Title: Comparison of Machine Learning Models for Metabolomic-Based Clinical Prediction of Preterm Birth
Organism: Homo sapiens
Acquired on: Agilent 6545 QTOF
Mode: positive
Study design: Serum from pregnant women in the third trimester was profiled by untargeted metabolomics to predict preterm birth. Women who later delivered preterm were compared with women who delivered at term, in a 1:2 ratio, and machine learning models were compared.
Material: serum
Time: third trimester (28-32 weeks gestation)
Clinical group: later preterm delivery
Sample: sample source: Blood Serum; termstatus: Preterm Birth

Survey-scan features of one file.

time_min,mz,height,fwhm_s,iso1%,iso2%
3.08,351.151,5.2e2,5,-,-
3.08,151.040,4.2e3,4,15,-
3.08,229.068,3.4e3,4,-,-
3.08,185.078,3.0e3,5,-,-
3.08,110.013,3.0e3,4,-,-
3.08,432.223,2.5e3,3,-,-
3.08,156.037,2.5e3,4,-,-
3.08,279.131,2.4e3,4,-,-
3.08,225.035,1.5e3,2,-,-
3.08,337.172,1.3e3,4,-,-
3.08,293.146,1.2e3,3,-,-
3.08,261.012,1.0e3,2,-,-
3.08,90.976,9.3e2,4,-,-
3.08,200.046,9.1e2,3,-,-
3.08,311.065,6.2e2,4,-,-
3.08,163.034,5.4e2,7,-,-
3.09,239.089,1.2e3,4,-,-
3.09,159.026,7.8e2,3,-,-
3.09,138.513,6.7e2,4,-,-
3.09,465.246,5.9e2,5,-,-
3.09,235.080,5.3e2,6,-,-
3.09,276.143,5.2e2,4,-,-
3.09,235.105,6.0e2,6,-,-
3.10,169.097,9.0e2,4,-,-
3.10,144.102,8.5e2,5,-,-
3.10,357.076,5.4e2,4,-,-
3.11,259.115,1.0e3,6,-,-
3.12,244.190,7.6e2,4,-,-
3.13,263.080,1.3e3,4,-,-
3.13,110.060,7.9e2,6,-,-
3.13,155.066,9.1e2,7,-,-
3.13,129.554,7.6e2,3,-,-
3.13,282.131,6.5e2,5,-,-
3.14,109.041,8.4e2,4,-,-
3.14,107.542,1.1e3,4,-,-
3.14,251.055,5.6e2,3,-,-
3.15,133.052,9.0e2,4,-,-
3.15,144.081,5.4e2,8,-,-
3.15,219.054,4.2e3,5,9,-
3.15,183.064,3.1e3,5,8,-
3.15,224.089,2.4e3,8,-,-
3.15,263.136,7.6e2,3,-,-
3.16,87.028,1.2e3,4,-,-
3.16,124.076,5.7e2,7,-,-
3.17,332.206,2.2e3,3,16,-
3.17,242.100,1.0e3,5,-,-
3.17,471.229,6.2e2,4,-,-
3.18,195.110,1.7e3,4,-,-
3.18,207.024,1.2e3,6,-,-
3.18,178.122,9.8e2,6,-,-
3.18,225.122,9.6e2,3,-,-
3.18,152.107,5.6e2,3,-,-
3.19,277.123,6.1e2,9,-,-
3.20,185.128,2.8e3,4,9,-
3.20,100.112,8.9e2,3,-,-
3.20,176.128,8.3e2,3,-,-
3.20,146.118,1.7e3,4,-,-
3.20,193.083,9.7e2,4,-,-
3.21,287.109,1.3e3,5,-,-
3.21,379.183,5.7e2,3,-,-
3.22,380.253,8.0e2,5,-,-
3.22,168.101,6.2e2,9,-,-
3.23,208.095,3.7e3,11,11,-
3.23,61.008,1.3e3,49,-,-
3.23,247.127,7.2e2,4,-,-
3.24,164.069,1.0e3,8,-,-
3.24,209.125,6.1e2,4,-,-
3.24,125.986,3.9e3,177,-,-
3.24,214.143,1.5e3,3,-,-
3.24,143.071,1.3e3,4,-,-
3.24,121.028,5.4e2,4,-,-
3.25,215.089,2.7e3,4,-,-
3.25,196.095,9.6e2,21,-,-
3.25,165.053,8.7e2,4,-,-
3.26,237.084,1.7e3,4,-,-
3.26,183.099,6.1e2,4,-,-
3.26,257.099,3.7e3,5,11,-
3.26,276.143,2.5e3,4,-,-
3.26,966.338,9.5e2,3,40,-
3.26,222.144,6.4e2,3,-,-
3.26,175.034,5.5e2,4,-,-
3.27,323.157,2.9e3,11,-,-
3.27,491.655,2.1e3,3,43,-
3.27,220.146,1.9e3,4,-,-
3.27,472.682,1.2e3,3,45,-
3.27,335.157,1.1e3,5,-,-
3.27,944.355,9.7e2,3,44,-
3.27,221.091,7.9e2,6,-,-
3.27,165.112,6.3e2,4,-,-
3.28,189.075,9.2e2,5,-,-
3.29,185.115,2.3e3,4,14,-
3.29,283.165,1.2e3,12,-,-
3.29,250.104,2.7e3,4,15,-
3.30,309.180,7.3e2,4,-,-
3.30,142.976,9.0e2,48,-,-
3.31,191.093,1.8e3,3,-,-
3.31,194.079,8.0e2,5,-,-
3.31,222.112,7.1e2,9,-,-
3.31,163.014,5.3e2,4,-,-
3.31,211.094,2.8e3,14,-,-
